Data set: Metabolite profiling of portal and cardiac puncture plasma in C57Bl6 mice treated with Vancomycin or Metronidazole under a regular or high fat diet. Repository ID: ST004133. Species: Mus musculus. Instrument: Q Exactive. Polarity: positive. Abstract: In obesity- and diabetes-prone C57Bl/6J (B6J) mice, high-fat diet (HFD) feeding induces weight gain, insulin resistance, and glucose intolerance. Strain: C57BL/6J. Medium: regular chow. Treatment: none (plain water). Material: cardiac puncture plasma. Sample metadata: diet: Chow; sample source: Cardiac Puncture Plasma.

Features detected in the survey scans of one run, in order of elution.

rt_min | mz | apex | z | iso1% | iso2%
4.65 | 240.070 | 4.0e5 | 1 | 8 | -
4.65 | 385.271 | 3.1e5 | - | - | -
4.65 | 275.068 | 2.4e5 | - | - | -
4.65 | 118.049 | 2.3e5 | - | - | -
4.65 | 478.259 | 2.1e5 | 1 | 33 | -
4.66 | 158.026 | 1.3e6 | - | - | -
4.66 | 162.075 | 6.9e5 | - | - | -
4.66 | 282.277 | 6.6e5 | 1 | 24 | -
4.66 | 536.262 | 3.7e5 | 1 | 29 | -
4.66 | 228.106 | 3.6e5 | 1 | 10 | -
4.66 | 214.037 | 1.9e5 | - | - | -
4.66 | 248.093 | 1.8e5 | - | - | -
4.66 | 141.000 | 4.2e5 | - | - | -
4.66 | 283.173 | 2.8e5 | - | - | -
4.66 | 171.185 | 2.0e5 | - | - | -
4.67 | 706.146 | 2.7e5 | 1 | 54 | -
4.67 | 565.406 | 2.4e5 | 2 | 57 | -
4.67 | 83.060 | 1.0e6 | 1 | 5 | -
4.67 | 102.127 | 7.9e5 | 1 | 7 | -
4.67 | 561.353 | 5.8e5 | 1 | 32 | -
4.67 | 344.225 | 2.6e5 | - | - | -
4.68 | 137.045 | 6.6e5 | - | - | -
4.68 | 240.179 | 5.9e5 | 1 | 10 | -
4.68 | 377.142 | 2.8e5 | - | - | -
4.68 | 536.386 | 2.5e5 | 2 | 68 | -
4.68 | 143.153 | 2.2e5 | - | - | -
4.68 | 330.099 | 1.8e5 | - | - | -
4.68 | 180.031 | 3.1e5 | - | - | -
4.69 | 235.127 | 4.5e5 | - | - | -
4.69 | 239.147 | 2.8e6 | 1 | 11 | -
4.69 | 322.140 | 4.8e5 | - | - | -
4.69 | 226.127 | 3.7e5 | - | - | -
4.69 | 264.132 | 3.3e5 | - | - | -
4.69 | 414.174 | 2.8e5 | - | - | -
4.69 | 250.109 | 1.9e5 | - | - | -
4.70 | 342.136 | 1.8e6 | - | - | -
4.70 | 666.127 | 4.6e5 | - | - | -
4.70 | 256.137 | 2.9e5 | - | - | -
4.70 | 118.085 | 2.0e5 | - | - | -
4.70 | 132.076 | 4.7e5 | - | - | -
4.70 | 617.173 | 3.3e5 | - | - | -
4.71 | 284.204 | 9.0e5 | - | - | -
4.71 | 697.204 | 1.9e6 | 1 | 44 | 40
4.71 | 83.016 | 4.8e5 | - | - | -
4.72 | 139.053 | 6.1e5 | - | - | -
4.72 | 669.174 | 2.7e5 | - | - | -
4.72 | 157.027 | 1.3e6 | - | - | -
4.72 | 81.014 | 1.0e6 | - | - | -
4.72 | 694.183 | 4.3e5 | - | - | -
4.73 | 233.061 | 1.5e6 | - | - | -
4.74 | 300.199 | 8.9e5 | - | - | -
4.74 | 160.041 | 3.2e5 | - | - | -
4.75 | 161.026 | 9.3e5 | - | - | -
4.76 | 83.015 | 5.4e5 | - | - | -
4.76 | 259.073 | 1.3e6 | - | - | -
4.76 | 160.033 | 1.4e6 | - | - | -
4.77 | 159.981 | 9.4e5 | - | - | -
4.77 | 158.041 | 5.6e5 | - | - | -
4.77 | 130.060 | 4.3e5 | - | - | -
4.77 | 218.047 | 1.3e6 | - | - | -
4.78 | 408.274 | 4.6e5 | - | - | -
4.78 | 160.042 | 3.4e5 | - | - | -
4.79 | 256.174 | 1.4e6 | - | - | -
4.79 | 168.064 | 4.2e5 | - | - | -
4.80 | 516.296 | 2.5e6 | 1 | 42 | -
4.80 | 533.322 | 1.7e6 | 1 | 18 | -
4.81 | 157.029 | 1.9e6 | - | - | -
4.81 | 157.027 | 1.7e6 | - | - | -
4.81 | 538.277 | 4.4e5 | - | - | -
4.82 | 81.019 | 1.2e6 | - | - | -
4.82 | 159.984 | 1.0e6 | - | - | -
4.82 | 233.061 | 8.1e5 | - | - | -
4.82 | 79.003 | 1.2e6 | - | - | -
4.83 | 616.170 | 1.4e6 | - | - | -
4.83 | 144.981 | 3.4e5 | - | - | -
4.83 | 101.003 | 1.8e6 | - | - | -
4.83 | 391.098 | 9.4e5 | - | - | -
4.83 | 158.041 | 4.2e5 | - | - | -
4.86 | 639.932 | 7.2e5 | - | - | -
4.87 | 160.030 | 1.0e6 | - | - | -
4.87 | 159.983 | 8.0e5 | - | - | -
4.87 | 151.061 | 5.6e5 | - | - | -
4.87 | 160.041 | 3.1e5 | - | - | -
4.87 | 160.024 | 2.6e5 | - | - | -
4.88 | 219.025 | 3.9e5 | - | - | -
4.88 | 139.052 | 2.8e5 | - | - | -
4.88 | 175.001 | 3.6e5 | - | - | -
4.88 | 295.064 | 8.8e5 | - | - | -
4.89 | 300.199 | 5.8e5 | - | - | -
4.89 | 204.055 | 2.3e6 | 1 | 25 | -
4.89 | 163.059 | 1.8e6 | - | - | -
4.89 | 97.028 | 8.4e5 | - | - | -
4.89 | 162.075 | 8.1e5 | - | - | -
4.89 | 383.113 | 7.6e5 | - | - | -
4.89 | 163.132 | 6.1e5 | - | - | -
4.90 | 275.991 | 2.7e5 | - | - | -
4.91 | 273.082 | 2.5e6 | - | - | -
4.91 | 387.065 | 8.6e5 | - | - | -
4.91 | 410.048 | 2.6e5 | - | - | -
4.92 | 335.003 | 5.2e5 | - | - | -
4.92 | 256.173 | 4.9e5 | - | - | -
4.92 | 109.028 | 4.4e5 | - | - | -
4.92 | 159.983 | 4.7e5 | - | - | -
4.92 | 274.085 | 4.6e5 | - | - | -
4.93 | 271.090 | 2.0e6 | - | - | -
4.93 | 200.100 | 4.4e5 | - | - | -
4.93 | 408.265 | 2.1e5 | - | - | -
4.94 | 652.331 | 4.3e5 | - | - | -
4.95 | 480.275 | 2.7e6 | - | - | -
4.95 | 462.264 | 2.2e6 | 1 | 33 | -
4.96 | 127.038 | 1.6e6 | - | - | -
4.96 | 538.278 | 1.1e6 | 1 | 30 | -
4.96 | 481.278 | 1.0e6 | - | - | -
4.96 | 386.143 | 3.1e5 | - | - | -
4.97 | 81.025 | 2.2e6 | - | - | -
4.97 | 137.041 | 7.8e5 | - | - | -
4.97 | 291.068 | 5.1e5 | - | - | -
4.97 | 136.038 | 3.7e5 | - | - | -
4.97 | 272.094 | 3.0e5 | - | - | -
4.97 | 146.052 | 3.5e5 | - | - | -
4.97 | 639.944 | 3.0e5 | - | - | -
4.98 | 366.099 | 6.8e5 | - | - | -
4.98 | 151.096 | 4.3e5 | - | - | -
4.98 | 259.102 | 3.5e5 | - | - | -
4.98 | 492.213 | 1.9e5 | - | - | -
4.98 | 85.028 | 1.9e6 | - | - | -
4.98 | 219.025 | 3.1e5 | - | - | -
4.98 | 126.021 | 2.2e5 | - | - | -
4.99 | 97.028 | 1.1e6 | - | - | -
4.99 | 154.049 | 2.4e6 | 1 | 9 | -
4.99 | 244.077 | 9.9e5 | - | - | -
4.99 | 651.529 | 6.8e5 | 1 | 59 | -
4.99 | 205.056 | 4.7e5 | - | - | -
4.99 | 360.147 | 3.4e5 | - | - | -
4.99 | 410.048 | 2.8e5 | - | - | -
4.99 | 169.027 | 2.7e5 | - | - | -
4.99 | 177.065 | 2.7e5 | - | - | -
4.99 | 157.071 | 2.4e5 | - | - | -
4.99 | 270.083 | 2.3e5 | - | - | -
4.99 | 365.102 | 2.3e5 | - | - | -
4.99 | 580.913 | 1.8e5 | - | - | -
5.00 | 136.038 | 1.2e6 | - | - | -
5.00 | 344.080 | 6.7e5 | - | - | -
5.00 | 325.110 | 2.5e5 | - | - | -
5.00 | 144.065 | 3.3e5 | - | - | -
5.00 | 204.085 | 3.1e5 | - | - | -
5.00 | 159.984 | 2.0e5 | - | - | -
5.01 | 625.514 | 1.3e6 | - | - | -
5.01 | 694.185 | 1.9e5 | - | - | -
5.01 | 81.025 | 1.2e6 | - | - | -
5.02 | 626.517 | 6.3e5 | - | - | -
5.02 | 653.543 | 2.8e5 | - | - | -
5.02 | 118.064 | 3.2e5 | - | - | -
5.02 | 153.071 | 2.0e5 | - | - | -
5.02 | 341.191 | 1.8e5 | - | - | -
5.03 | 227.149 | 7.0e5 | - | - | -
5.03 | 623.498 | 4.2e5 | - | - | -
5.03 | 613.514 | 2.8e5 | 1 | 28 | -
5.04 | 481.278 | 1.9e5 | - | - | -
5.04 | 498.285 | 4.7e5 | - | - | -
5.04 | 117.054 | 1.7e5 | - | - | -
5.05 | 342.137 | 5.5e5 | - | - | -
5.05 | 551.893 | 1.8e5 | - | - | -
5.05 | 147.076 | 1.7e5 | - | - | -
5.05 | 81.025 | 8.6e5 | - | - | -
5.05 | 244.153 | 3.0e5 | - | - | -
5.05 | 81.019 | 2.7e5 | - | - | -
5.06 | 630.547 | 5.1e5 | 1 | 36 | -
5.06 | 159.030 | 4.1e5 | - | - | -
5.06 | 597.483 | 2.5e5 | 1 | 44 | -
5.07 | 102.127 | 2.6e5 | - | - | -
5.07 | 551.392 | 2.3e5 | - | - | -
5.07 | 262.163 | 2.1e5 | - | - | -
5.08 | 601.515 | 1.5e6 | 1 | 37 | -
5.08 | 74.096 | 1.3e6 | - | - | -
5.08 | 181.052 | 3.0e5 | - | - | -
5.08 | 603.530 | 2.4e6 | 1 | 47 | 13
5.08 | 483.373 | 1.9e5 | - | - | -
5.09 | 74.096 | 1.5e6 | - | - | -
5.09 | 136.061 | 5.0e5 | - | - | -
5.09 | 631.444 | 2.9e5 | 2 | 87 | -
5.09 | 466.172 | 2.2e5 | - | - | -
5.10 | 152.056 | 4.4e5 | - | - | -
5.11 | 226.127 | 2.5e5 | - | - | -
5.11 | 269.099 | 2.9e5 | - | - | -
5.12 | 575.499 | 2.5e6 | 1 | 40 | 13
5.12 | 172.096 | 4.6e5 | - | - | -
5.12 | 301.137 | 1.7e5 | - | - | -
5.13 | 190.106 | 3.4e5 | - | - | -
5.13 | 202.052 | 2.2e5 | - | - | -
5.13 | 196.125 | 1.8e5 | - | - | -
5.13 | 79.019 | 1.7e6 | - | - | -
5.13 | 522.371 | 2.4e5 | - | - | -
5.14 | 256.174 | 6.0e5 | 1 | 15 | -
5.14 | 140.999 | 4.1e5 | - | - | -
5.14 | 493.350 | 2.0e5 | - | - | -
5.14 | 74.096 | 1.9e6 | - | - | -
5.14 | 83.060 | 1.1e6 | 1 | 4 | -
5.15 | 602.425 | 3.5e5 | - | - | -
5.15 | 240.151 | 1.9e5 | - | - | -
